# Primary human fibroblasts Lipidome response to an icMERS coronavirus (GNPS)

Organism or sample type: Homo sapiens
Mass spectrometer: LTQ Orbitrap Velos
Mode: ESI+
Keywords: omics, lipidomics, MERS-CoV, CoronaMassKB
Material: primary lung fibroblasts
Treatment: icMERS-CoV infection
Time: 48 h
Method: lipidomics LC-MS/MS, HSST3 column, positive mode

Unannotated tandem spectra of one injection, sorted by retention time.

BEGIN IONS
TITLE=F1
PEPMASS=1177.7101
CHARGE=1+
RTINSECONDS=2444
884.8055 14
885.7878 40
886.7637 100
1159.8552 5
END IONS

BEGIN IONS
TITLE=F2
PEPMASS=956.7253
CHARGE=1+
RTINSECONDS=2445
199.1688 4
227.2001 97
255.2314 100
283.0184 4
283.2638 3
END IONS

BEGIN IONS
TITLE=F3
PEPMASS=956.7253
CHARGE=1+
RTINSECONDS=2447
227.1546 54
255.2050 100
283.2849 9
387.3759 6
695.6473 4
696.6111 14
938.7412 6
939.9086 12
END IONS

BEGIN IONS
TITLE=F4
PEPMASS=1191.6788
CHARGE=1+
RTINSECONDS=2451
542.3618 19
780.7172 7
882.6985 4
884.7589 39
900.7415 100
1173.8723 13
END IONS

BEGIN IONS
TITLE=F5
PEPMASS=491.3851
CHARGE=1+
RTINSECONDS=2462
155.1523 4
165.1966 3
252.2932 7
305.2489 3
371.4160 3
374.1395 4
378.4425 4
379.4037 4
391.3480 4
403.3028 10
404.4235 5
406.2424 7
417.4340 10
419.3821 3
431.3902 15
432.2688 4
434.5247 4
435.3624 16
445.4677 7
446.5165 3
447.4303 6
455.5301 9
456.3080 5
463.5334 4
473.5240 100
474.4696 6
475.4232 4
482.9162 14
END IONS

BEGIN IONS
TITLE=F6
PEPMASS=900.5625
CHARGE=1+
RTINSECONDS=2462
184.0731 100
185.9827 19
219.1726 34
246.2396 20
253.7551 26
262.3257 17
262.7422 21
323.7860 24
391.0204 19
391.0621 19
END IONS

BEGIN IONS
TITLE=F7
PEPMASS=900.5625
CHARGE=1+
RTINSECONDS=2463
287.0537 66
542.5098 20
559.7180 13
562.5247 10
581.5042 13
604.5486 11
623.8030 12
637.7065 13
641.0380 11
645.5161 12
681.6429 12
715.8330 20
738.6482 11
796.8453 21
806.7683 20
809.6572 11
813.7587 26
815.0048 12
815.7168 35
816.5151 12
840.7498 35
841.6598 28
842.6682 64
856.8427 12
857.6426 15
868.8662 39
882.9890 100
883.6976 35
END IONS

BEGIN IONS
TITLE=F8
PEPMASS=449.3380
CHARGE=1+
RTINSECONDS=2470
123.0736 7
139.0579 4
141.9946 5
151.1914 3
165.1552 6
333.2659 4
349.3785 4
387.4614 3
389.3488 13
391.4703 11
393.3748 16
405.4130 6
407.2409 4
413.4618 17
415.3716 3
421.3934 4
431.4445 100
432.4578 10
433.2068 16
END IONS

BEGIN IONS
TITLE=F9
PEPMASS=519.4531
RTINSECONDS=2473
353.4251 4
364.4158 15
365.4392 17
405.4626 11
406.4096 74
407.4164 100
435.5211 6
447.6501 7
461.4520 3
501.5429 21
502.5442 3
503.4441 7
504.5631 21
END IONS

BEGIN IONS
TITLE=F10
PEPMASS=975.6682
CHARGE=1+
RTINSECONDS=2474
219.0970 15
309.3627 21
357.2639 19
624.5437 16
650.6331 15
718.1263 15
731.5818 17
776.0680 16
785.8643 20
832.0077 15
839.7751 15
855.6908 18
856.6913 21
877.7510 16
889.9158 17
890.7955 100
892.8063 27
903.3042 20
904.3497 23
912.9875 19
916.0466 48
917.7369 50
918.5271 17
944.4552 15
945.6539 17
957.1344 15
958.0182 21
958.7964 66
END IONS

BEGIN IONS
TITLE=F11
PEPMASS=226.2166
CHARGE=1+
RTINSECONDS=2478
72.0659 4
123.1603 4
138.1791 4
141.1682 25
150.1644 15
155.1998 11
166.1712 46
167.1991 100
169.1976 4
180.2223 7
184.2021 4
208.1786 41
END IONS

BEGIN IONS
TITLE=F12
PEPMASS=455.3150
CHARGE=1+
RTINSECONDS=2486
225.0965 6
241.2031 8
243.1163 7
245.2127 7
249.2198 6
251.2556 6
267.2621 8
287.2621 7
295.3405 9
315.2230 22
323.1324 7
325.3298 7
329.2674 19
365.4026 6
367.2916 11
371.3363 14
381.4452 6
385.4413 9
395.4124 24
397.4261 12
399.4351 17
411.3528 6
413.4549 24
419.3380 13
422.4892 8
437.3012 100
438.4659 34
447.1001 6
END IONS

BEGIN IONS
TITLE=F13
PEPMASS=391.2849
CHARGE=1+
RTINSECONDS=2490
113.1088 23
149.0072 79
167.0053 19
251.1825 5
261.1503 18
279.1352 100
363.2924 5
373.3813 11
END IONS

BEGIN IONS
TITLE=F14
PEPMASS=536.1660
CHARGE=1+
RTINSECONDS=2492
104.1070 3
149.0448 48
167.0554 16
221.0841 10
223.0633 10
225.0428 3
239.0946 6
281.0510 55
299.0616 100
326.9655 4
341.0175 8
344.9760 22
359.0284 17
415.0363 43
END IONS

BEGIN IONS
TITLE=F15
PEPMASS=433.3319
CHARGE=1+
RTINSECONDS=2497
98.9842 100
149.0232 32
208.9529 12
210.9498 17
END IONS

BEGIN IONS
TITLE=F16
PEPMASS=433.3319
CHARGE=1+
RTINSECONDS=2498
99.0685 18
127.0958 71
141.0904 65
149.1521 8
167.1761 3
209.0046 7
211.0358 8
275.1341 100
289.1716 99
293.2339 48
307.2470 39
319.0614 7
321.0115 62
322.0069 4
323.0293 47
335.3905 5
345.0038 4
363.4015 3
373.3436 3
375.4641 3
397.3936 3
416.3796 11
END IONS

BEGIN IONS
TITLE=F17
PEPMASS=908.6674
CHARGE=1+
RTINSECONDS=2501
227.1963 69
255.2250 100
255.9320 3
487.4146 4
515.4271 4
646.7029 4
647.6841 3
648.5985 7
890.7207 5
891.8613 30
END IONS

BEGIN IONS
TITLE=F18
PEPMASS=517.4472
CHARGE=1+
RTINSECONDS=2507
363.3949 16
405.3811 100
445.4895 5
499.5499 7
502.5407 16
END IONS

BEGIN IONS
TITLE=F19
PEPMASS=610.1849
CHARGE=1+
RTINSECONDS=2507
149.0448 16
167.0554 5
221.0841 25
239.0947 17
281.0511 13
285.0095 29
299.0616 22
344.9761 5
355.0697 100
400.9844 11
415.0361 9
418.9951 8
END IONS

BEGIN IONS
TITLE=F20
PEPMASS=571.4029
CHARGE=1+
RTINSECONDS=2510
102.0914 5
123.1168 36
124.1201 18
125.1235 3
311.2932 5
312.2975 10
313.2999 9
330.3269 3
368.3521 33
369.3555 78
370.3584 100
371.3611 12
396.3733 5
END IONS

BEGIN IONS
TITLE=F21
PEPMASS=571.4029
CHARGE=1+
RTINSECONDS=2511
311.3577 3
313.3531 4
369.4335 76
370.4167 100
371.3425 16
511.5551 3
513.5074 4
515.5468 3
552.8757 9
553.6310 14
554.5630 12
562.9286 7
END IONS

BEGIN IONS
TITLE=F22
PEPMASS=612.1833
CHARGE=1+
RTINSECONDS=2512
149.0448 24
151.0419 5
167.0551 7
221.0840 30
222.0842 8
223.0804 12
239.0945 19
240.0946 6
241.0911 8
281.0510 11
283.0485 9
285.0094 27
286.0095 10
287.0063 18
299.0614 18
300.0621 10
301.0588 14
344.9746 4
346.9743 4
355.0695 65
356.0703 39
357.0672 100
400.9839 4
402.9829 14
415.0352 4
416.0370 4
417.0345 14
420.9930 7
END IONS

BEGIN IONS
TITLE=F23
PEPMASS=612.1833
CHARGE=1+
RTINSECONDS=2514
221.0894 3
281.0769 3
355.1051 50
356.0991 34
357.0859 100
358.0522 3
371.2104 5
373.1686 4
579.2343 9
593.7213 3
594.6787 6
595.5048 8
END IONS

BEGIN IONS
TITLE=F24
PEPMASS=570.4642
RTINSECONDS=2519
123.1168 40
124.1201 16
311.2943 4
312.2975 6
328.3209 4
329.3248 7
368.3521 43
369.3555 100
370.3584 41
395.3705 4
570.4628 75
END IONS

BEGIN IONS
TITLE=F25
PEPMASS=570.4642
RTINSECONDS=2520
312.3838 3
329.4072 4
369.4427 100
370.4307 29
END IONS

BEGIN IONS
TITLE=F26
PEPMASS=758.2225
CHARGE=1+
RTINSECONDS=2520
124.9996 6
149.0447 51
167.0553 16
184.0732 100
221.0840 24
225.0427 28
239.0947 14
281.0509 35
285.0096 18
299.0616 70
324.9861 3
326.9649 5
341.0176 21
344.9758 27
355.0695 14
359.0284 47
400.9853 3
415.0363 13
END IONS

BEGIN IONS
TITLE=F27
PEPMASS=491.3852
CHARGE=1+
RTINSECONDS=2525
123.0733 3
403.3295 11
406.0430 5
413.4269 4
417.4517 8
431.3925 22
434.5072 6
435.5091 10
446.3851 3
447.3188 4
455.5130 6
459.5164 5
463.5450 6
473.4152 100
474.4184 14
483.1132 7
END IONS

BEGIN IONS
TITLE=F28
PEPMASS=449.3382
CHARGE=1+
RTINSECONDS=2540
123.1298 8
165.1400 3
287.1944 3
291.2591 5
305.3642 6
307.3661 4
309.3152 3
361.2450 3
365.3512 3
389.4360 12
391.3882 9
393.4129 13
403.3981 5
413.5082 10
431.4491 100
432.3482 13
433.1980 13
END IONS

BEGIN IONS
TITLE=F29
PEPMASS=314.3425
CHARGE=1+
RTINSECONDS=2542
111.1208 6
112.0226 16
123.1669 6
141.0699 6
147.8803 4
152.1225 4
164.1711 12
175.2192 7
184.1529 6
251.1115 7
257.2378 10
265.2216 5
270.2901 13
297.3065 100
END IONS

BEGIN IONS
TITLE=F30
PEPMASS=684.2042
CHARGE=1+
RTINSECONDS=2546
149.0447 43
167.0552 15
184.0730 8
221.0838 33
223.0632 7
225.0426 37
239.0944 20
281.0510 10
285.0092 33
299.0614 18
324.9870 7
341.0174 43
342.9973 4
355.0693 27
359.0281 100
400.9841 13
418.9946 8
429.0878 5
552.6071 5
END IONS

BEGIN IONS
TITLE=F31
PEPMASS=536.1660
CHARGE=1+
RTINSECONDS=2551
104.1070 3
149.0448 48
167.0553 15
221.0841 10
223.0634 10
225.0428 3
239.0946 6
281.0511 56
299.0616 100
326.9653 4
341.0176 8
344.9760 21
359.0284 16
415.0363 45
END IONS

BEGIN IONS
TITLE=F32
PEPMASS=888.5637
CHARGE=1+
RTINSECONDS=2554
227.2816 29
255.3091 45
509.4556 15
510.4299 16
524.2802 16
546.6121 17
630.6957 16
703.9899 19
711.9902 14
722.6383 16
730.8472 14
790.9357 15
801.6907 75
803.6229 60
811.8644 18
814.6781 48
825.4834 22
828.7089 53
829.6998 86
830.8125 24
835.5756 27
844.7554 21
845.8291 14
856.8431 36
857.8125 26
870.8538 100
871.4685 28
879.8269 34
END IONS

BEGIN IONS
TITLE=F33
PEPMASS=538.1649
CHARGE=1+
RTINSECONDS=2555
104.1069 4
149.0448 92
150.0436 13
151.0413 19
167.0553 31
169.0518 10
184.0730 6
221.0840 11
223.0651 9
225.0452 10
227.0391 5
239.0945 9
241.0914 4
281.0510 45
282.0511 21
283.0482 50
299.0616 80
300.0620 38
301.0587 100
328.9633 7
343.0154 7
344.9757 17
345.9756 10
346.9740 44
359.0276 6
360.0292 4
361.0255 16
417.0348 25
END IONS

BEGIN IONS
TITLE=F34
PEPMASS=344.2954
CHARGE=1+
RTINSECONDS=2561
150.0228 6
169.1968 7
212.0740 5
232.2514 6
257.1997 6
263.1983 5
284.1140 5
287.3048 6
326.3103 55
327.2859 100
END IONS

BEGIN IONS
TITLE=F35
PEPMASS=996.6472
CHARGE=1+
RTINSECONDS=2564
266.2745 15
311.3058 19
472.4600 19
568.6119 20
594.3799 14
643.5444 15
672.7207 13
681.6476 11
698.6447 14
817.0203 16
833.8898 12
840.8252 15
850.8331 15
853.8917 13
867.6255 21
892.4987 14
895.6632 13
896.8103 18
904.8611 11
908.9999 17
911.6991 45
922.6725 18
936.8458 12
952.5885 23
964.8337 21
978.9407 100
979.7522 14
984.8375 49
END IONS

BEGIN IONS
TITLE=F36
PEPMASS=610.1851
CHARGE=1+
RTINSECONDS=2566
149.0448 15
167.0554 5
221.0841 25
227.2003 6
239.0946 17
255.2317 6
281.0511 12
283.2632 5
285.0095 29
299.0616 22
344.9762 5
355.0697 100
400.9846 10
415.0362 10
418.9952 8
END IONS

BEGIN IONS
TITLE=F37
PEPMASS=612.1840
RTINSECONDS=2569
149.0448 13
167.0556 4
221.0840 20
222.0846 6
223.0806 9
227.2007 5
239.0946 15
240.0947 3
241.0916 5
281.0514 8
282.0516 4
283.0480 6
283.2628 5
285.0094 11
287.0063 8
299.0618 14
300.0614 7
301.0585 10
325.2732 9
355.0697 62
356.0702 40
357.0675 100
402.9826 7
415.0359 4
416.0363 4
417.0345 13
420.9933 6
491.0530 6
END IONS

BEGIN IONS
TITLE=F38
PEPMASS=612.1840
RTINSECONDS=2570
221.1117 5
223.0803 3
269.1697 5
281.1181 5
282.1060 4
283.1474 5
325.2931 59
326.3050 16
355.0675 53
356.0915 35
357.0851 100
373.1999 5
579.1248 10
593.7096 4
594.5904 6
595.4150 11
END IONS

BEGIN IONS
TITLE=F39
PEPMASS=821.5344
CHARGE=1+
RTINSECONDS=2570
113.9315 6
116.9675 6
157.9042 7
163.1452 7
184.0728 32
199.1692 11
227.2019 17
311.2367 20
339.2892 100
339.9454 8
343.7072 6
385.2720 30
401.2182 6
588.9634 7
END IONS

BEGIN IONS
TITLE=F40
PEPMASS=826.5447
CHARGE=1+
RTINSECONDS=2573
184.0471 94
467.3492 11
503.4432 11
513.4062 9
524.6019 17
557.1930 8
565.3612 8
568.5470 10
584.5569 10
641.6116 29
654.8601 9
676.4362 9
678.8828 8
688.4465 10
714.6483 9
737.3870 8
739.5253 71
741.8601 37
750.8302 11
767.8810 46
768.8242 17
780.5192 9
781.6583 15
782.9202 18
790.6753 9
792.7333 15
808.7340 100
809.5343 10
END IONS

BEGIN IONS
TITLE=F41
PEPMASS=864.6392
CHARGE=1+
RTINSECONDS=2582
227.1566 72
255.2260 100
463.3102 26
487.4831 4
509.3228 63
515.5554 6
679.6681 4
805.7808 4
846.6539 4
847.7776 32
END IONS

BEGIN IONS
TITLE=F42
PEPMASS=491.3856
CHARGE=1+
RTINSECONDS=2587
123.1314 4
271.2663 6
363.3037 7
377.4108 3
403.2907 4
407.3217 3
415.4367 6
417.4415 8
419.4998 7
431.5194 16
433.4980 9
434.6951 3
445.5423 4
447.4008 4
455.5195 5
473.4833 100
474.4179 11
483.2870 11
END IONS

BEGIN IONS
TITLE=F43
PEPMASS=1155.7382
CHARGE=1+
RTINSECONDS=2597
309.7473 22
364.8151 13
445.2611 21
452.4238 19
503.5381 14
508.6892 20
555.3462 13
597.6252 25
638.6804 18
660.6031 36
685.5488 70
752.1198 30
761.6992 28
791.5344 34
816.2393 32
816.8616 25
856.8643 13
906.9272 31
911.5411 21
914.0663 34
948.9701 20
957.5582 18
1036.8905 28
1058.6504 62
1067.8110 48
1068.8124 30
1071.4764 100
1082.4094 30
END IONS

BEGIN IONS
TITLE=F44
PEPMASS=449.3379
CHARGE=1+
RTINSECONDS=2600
123.1528 6
137.1750 4
167.1643 3
179.2267 7
308.3075 3
309.3177 6
321.3778 3
323.3684 6
361.4044 3
389.4544 12
393.4237 7
403.4920 5
413.6667 11
430.9130 10
431.5213 100
432.3969 13
433.2002 8
END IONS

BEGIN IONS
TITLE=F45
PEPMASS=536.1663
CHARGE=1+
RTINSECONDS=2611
149.0450 48
167.0555 16
221.0843 9
223.0636 10
225.0430 3
239.0949 6
281.0513 57
299.0619 100
326.9659 4
341.0180 8
344.9765 21
359.0287 15
415.0367 42
END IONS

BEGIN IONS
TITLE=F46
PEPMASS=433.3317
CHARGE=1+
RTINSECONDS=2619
98.9843 100
149.0233 27
208.9528 15
210.9499 18
END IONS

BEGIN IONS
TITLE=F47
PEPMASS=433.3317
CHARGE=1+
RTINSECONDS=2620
85.0855 19
99.0726 10
127.0415 41
141.1387 45
149.0477 15
210.9525 6
274.0723 5
275.1975 95
289.1312 100
293.2816 16
307.3120 14
315.3599 7
318.9649 7
320.9452 49
322.2182 4
322.9442 35
415.4572 17
416.3316 4
END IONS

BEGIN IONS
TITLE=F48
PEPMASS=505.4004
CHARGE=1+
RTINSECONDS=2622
281.2387 5
282.2366 4
283.1871 6
301.2066 4
319.2533 3
359.1701 3
405.2465 3
407.3753 19
408.3618 3
417.4082 12
420.3988 3
429.5034 6
445.4752 8
447.4148 10
448.4949 4
449.3057 5
459.5545 8
461.0463 3
469.4492 6
473.4204 4
487.5006 100
488.4612 9
489.3095 5
497.0330 12
END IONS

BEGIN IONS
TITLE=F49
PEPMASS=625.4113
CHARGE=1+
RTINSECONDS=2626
201.0597 4
251.1311 9
341.2229 8
387.2459 11
411.4119 7
503.4867 8
515.4492 30
517.4448 39
533.4484 38
569.4434 15
607.5197 100
608.4822 6
END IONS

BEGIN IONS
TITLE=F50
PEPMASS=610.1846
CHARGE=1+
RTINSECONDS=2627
149.0448 16
167.0554 5
221.0840 24
239.0947 16
281.0511 12
285.0095 28
299.0616 22
344.9764 5
355.0697 100
400.9844 10
415.0363 10
418.9951 7
END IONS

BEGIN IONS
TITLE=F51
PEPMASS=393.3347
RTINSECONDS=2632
137.1736 3
151.1515 5
165.1394 4
183.1222 5
197.1865 4
221.2029 5
225.1961 6
249.2295 9
253.2471 8
267.2623 10
277.3294 3
281.2678 10
291.3307 5
295.3319 10
305.3550 3
309.3500 16
323.3030 9
347.4290 8
375.4173 100
376.2667 6
END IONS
